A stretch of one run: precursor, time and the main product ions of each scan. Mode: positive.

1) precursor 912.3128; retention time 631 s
mz,INTENSITY
591.5328,55
607.8530,76
608.8580,88
609.8647,79
610.8720,55
611.8749,41
894.8586,69
905.7553,1000
912.3141,438

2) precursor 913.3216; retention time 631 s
mz,INTENSITY
264.2679,24
591.5332,70
592.5357,34
607.8509,70
608.8594,256
609.8654,281
610.8718,224
611.8781,148
612.8822,91
613.5162,18
613.8884,37
614.5208,12
614.6208,17
615.6249,10
625.5164,21
626.5202,11
894.8604,88
895.7755,15
895.8621,83
896.7759,19
905.7537,166
913.3191,1000

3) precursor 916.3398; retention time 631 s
mz,INTENSITY
608.8582,16
609.8644,23
610.8713,51
611.8777,475
612.8851,419
613.8907,144
614.8937,15
913.3198,65
913.7961,19
916.3359,1000

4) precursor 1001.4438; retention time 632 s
mz,INTENSITY
102.1284,216
610.8743,43
611.8776,667
612.8840,557
613.8887,192
916.3338,1000
916.8218,35
984.8802,33
985.4055,836
985.8949,418
1001.4338,783

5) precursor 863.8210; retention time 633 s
mz,INTENSITY
561.4834,49
562.4894,44
563.5015,1000
564.5048,883
565.5165,262
566.5200,230
575.5014,292
576.5045,300
577.5164,360
578.5202,349
589.5172,629
590.5207,622
591.5306,96
592.5348,86
603.5318,286
604.5363,284
846.7595,52
861.0156,31

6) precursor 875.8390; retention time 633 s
mz,INTENSITY
263.2365,41
575.5011,631
576.5042,1000
577.5161,620
578.5190,925
601.5168,612
602.5198,994
603.5340,85
604.5347,166
840.7498,44
858.7605,283
863.7858,53
872.9807,55

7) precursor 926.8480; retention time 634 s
mz,INTENSITY
297.2568,41
313.2729,41
315.2673,110
339.2884,63
575.4998,41
577.5170,859
578.5203,39
579.5233,34
599.4993,34
601.5176,111
603.5328,356
605.5457,132
625.5161,155
627.5328,1000
629.5480,213
653.5485,746
891.7774,67
893.7532,406
908.8694,47
909.7874,803
923.8392,63

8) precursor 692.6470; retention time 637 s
mz,INTENSITY
369.3512,405
370.3546,1000
371.3586,621
577.5184,263

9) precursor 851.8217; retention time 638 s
mz,INTENSITY
549.4855,55
550.4892,84
551.5012,494
552.5038,669
577.5162,783
578.5193,1000
580.5338,35
606.5510,46

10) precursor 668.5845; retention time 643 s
mz,INTENSITY
369.3509,395
370.3545,1000
371.3579,709

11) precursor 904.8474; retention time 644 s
mz,INTENSITY
575.5002,39
601.5150,117
602.5195,124
603.5301,741
604.5359,722
605.5407,1000
606.5501,114
607.5544,150
631.5576,63
887.7938,80
902.8125,168

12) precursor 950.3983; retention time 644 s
mz,INTENSITY
602.5184,66
603.5284,193
604.5348,373
605.5390,475
606.5499,56
607.5539,81
631.5572,33
645.9442,55
887.7891,38
904.8207,1000
950.4046,122

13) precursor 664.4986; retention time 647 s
mz,INTENSITY
361.3084,106
369.3498,571
373.3067,65
649.5875,1000

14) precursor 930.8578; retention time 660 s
mz,INTENSITY
601.5146,48
603.5325,162
605.5473,44
629.5470,96
631.5636,277
633.5800,72
657.5785,38
871.7699,582
873.7766,847
913.8175,30
930.8452,1000

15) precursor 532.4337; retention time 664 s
mz,INTENSITY
55.0211,76
143.0163,363
149.0230,884
161.0246,32
167.0328,231
191.0696,136
209.0796,217
279.1592,258
307.1095,69
325.2214,30
329.2148,182
363.1658,126
371.3585,479
391.2844,822
419.2325,106
429.1013,35
475.2925,138
492.4049,1000
515.3894,127
515.4100,268
532.4363,63

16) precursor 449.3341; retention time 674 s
mz,INTENSITY
59.0623,1000
149.0226,923
149.0603,44
209.0799,34
449.3376,258

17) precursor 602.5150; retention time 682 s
mz,INTENSITY
88.1137,80
143.0164,229
149.0225,67
195.0173,40
279.0932,109
279.1046,64
329.2159,101
393.3017,67
461.2910,41
478.3900,1000
478.4331,32
515.4102,155
515.4291,80
532.3932,44
602.5191,190

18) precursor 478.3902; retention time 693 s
mz,INTENSITY
88.1134,1000
413.2648,276
478.3875,204

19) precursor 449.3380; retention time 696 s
mz,INTENSITY
59.0625,939
149.0229,82
163.1115,72
165.0909,208
177.0415,45
177.0897,43
191.1049,43
195.0163,69
195.0542,114
205.1207,42
219.0571,189
219.0876,81
237.0618,135
237.1005,145
277.0940,34
279.0917,343
279.1459,94
383.3284,77
429.2421,123
429.2741,31
429.3175,88
429.3722,1000

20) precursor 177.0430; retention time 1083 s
mz,INTENSITY
54.9888,78
56.9670,573
58.0647,299
71.9532,111
98.9768,964
116.9874,255
119.0874,1000
121.0761,432
134.9935,365
140.0726,806
140.1165,961
144.0817,251
149.0198,256
177.0422,767

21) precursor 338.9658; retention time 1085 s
mz,INTENSITY
177.0082,258
177.0381,197
195.0176,1000
195.0522,490
196.1502,129
200.0555,183
203.1473,145
210.9564,168
218.0746,150
219.0173,123
219.0878,602
219.1705,151
237.0284,249
237.0636,455
237.1003,356
253.0021,132
260.1132,119
274.9750,276
279.0330,123
279.1095,154
279.1466,293
292.9877,356

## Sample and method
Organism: Homo sapiens
Material: plasma
Dataset: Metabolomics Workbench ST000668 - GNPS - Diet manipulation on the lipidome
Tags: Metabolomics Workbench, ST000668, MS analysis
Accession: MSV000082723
